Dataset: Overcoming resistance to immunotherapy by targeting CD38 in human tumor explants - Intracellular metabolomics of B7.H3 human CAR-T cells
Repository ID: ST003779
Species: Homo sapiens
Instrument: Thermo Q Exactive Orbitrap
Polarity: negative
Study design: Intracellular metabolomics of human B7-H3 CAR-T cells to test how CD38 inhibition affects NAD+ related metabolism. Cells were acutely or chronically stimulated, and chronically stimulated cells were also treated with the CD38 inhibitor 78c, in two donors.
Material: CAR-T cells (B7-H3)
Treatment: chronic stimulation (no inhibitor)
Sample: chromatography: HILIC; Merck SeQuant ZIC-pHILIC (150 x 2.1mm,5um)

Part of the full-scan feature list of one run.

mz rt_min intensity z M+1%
173.104 14.13 2.8e6 1 6
94.980 14.21 1.6e7 - -
347.026 14.52 1.7e6 - -
94.980 14.62 1.4e7 - -
195.905 14.70 2.3e6 1 8
194.906 14.74 1.4e7 - -
272.883 14.74 6.2e6 - -
116.928 14.74 1.6e6 - -
94.980 16.40 1.4e7 - -
94.980 17.06 1.2e7 - -
172.958 17.18 8.1e6 - -
154.947 17.18 2.5e6 - -
232.924 17.18 2.3e6 - -
100.985 17.58 7.4e6 - -
80.012 17.64 3.0e6 - -
144.975 17.66 4.4e6 - -
100.985 17.79 4.5e7 - -
162.967 17.83 1.7e6 - -
895.370 17.83 1.5e6 - -
228.943 17.83 1.5e6 - -
453.849 17.85 4.9e6 - -
844.725 17.85 3.5e6 - -
950.689 17.85 2.3e6 1 21
228.931 17.87 2.0e8 1 2
546.823 17.87 2.2e7 - -
665.779 17.87 1.3e7 - -
559.814 17.87 1.2e7 - -
144.975 17.87 8.8e6 - -
202.952 17.87 8.0e6 - -
738.758 17.87 8.0e6 1 13
314.899 17.87 5.4e6 - -
401.369 17.87 4.5e6 - -
877.710 17.87 3.4e6 - -
145.983 17.87 3.4e6 - -
719.264 17.87 2.5e6 2 79
683.442 17.87 2.3e6 - -
666.281 17.87 2.3e6 - -
613.299 17.87 2.0e6 - -
802.740 17.87 1.8e6 - -
295.405 17.87 1.6e6 - -
560.316 17.87 1.5e6 - -
400.867 17.89 1.6e8 1 5
334.896 17.89 1.4e8 1 4
294.903 17.89 8.9e7 1 4
268.924 17.89 7.4e7 1 2
440.860 17.89 5.7e7 1 5
188.939 17.89 5.5e7 1 3
367.882 17.89 5.3e7 1 5
347.885 17.89 5.3e7 1 6
100.985 17.89 5.1e7 1 1
612.798 17.89 3.5e7 1 9
506.831 17.89 3.4e7 1 6
184.968 17.89 2.0e7 1 3
824.727 17.89 2.0e7 1 9
140.978 17.89 1.9e7 - -
718.762 17.89 1.6e7 1 12
685.777 17.89 1.1e7 - -
632.794 17.89 1.0e7 - -
930.691 17.89 1.0e7 1 13
579.810 17.89 7.2e6 1 11
771.746 17.89 6.2e6 1 15
96.988 17.89 6.0e6 - -
348.387 17.89 4.9e6 2 63
272.921 17.89 4.8e6 1 6
368.383 17.89 4.7e6 2 59
480.852 17.89 3.4e6 - -
526.827 17.89 3.2e6 1 12
484.850 17.89 3.0e6 - -
897.705 17.89 2.9e6 1 17
767.415 17.89 1.7e6 - -
312.914 17.91 1.9e7 1 4
206.949 17.91 1.7e7 - -
80.012 17.91 7.8e6 1 3
791.742 17.91 5.2e6 1 13
652.790 17.91 4.0e6 1 9
908.708 17.91 3.1e6 1 16
789.406 17.91 1.7e6 - -
686.278 17.91 1.7e6 - -
739.260 17.91 1.6e6 2 64
838.060 17.91 1.5e6 - -
162.960 17.92 2.2e8 1 1
122.967 17.92 5.8e7 - -
166.957 17.92 2.5e7 1 3
246.942 17.92 3.0e6 - -
633.295 17.92 2.0e6 - -
754.085 17.92 1.9e6 - -
758.756 17.92 1.9e6 1 14
860.050 17.92 1.8e6 - -
134.973 17.92 1.6e6 - -
983.674 17.92 1.5e6 - -
873.381 17.92 1.5e6 - -
144.975 17.94 8.0e6 - -
732.093 17.96 1.9e6 - -
162.953 17.98 1.6e6 - -
96.988 18.10 3.5e6 - -
80.012 18.12 5.7e6 - -
94.980 18.15 1.1e7 - -
310.877 18.23 3.2e6 1 4
244.905 18.25 4.6e6 1 2
178.934 18.25 3.1e6 - -
350.870 18.25 2.5e6 1 3
204.913 18.27 4.4e6 1 2
416.842 18.27 2.7e6 1 6
116.959 18.37 4.3e6 1 1
160.949 18.39 1.8e6 1 3
139.975 18.39 1.6e6 - -
220.887 18.39 1.6e6 - -
94.981 18.69 1.0e7 - -
94.980 18.96 1.2e7 - -
94.981 19.10 1.7e7 - -
94.980 19.60 1.2e7 - -
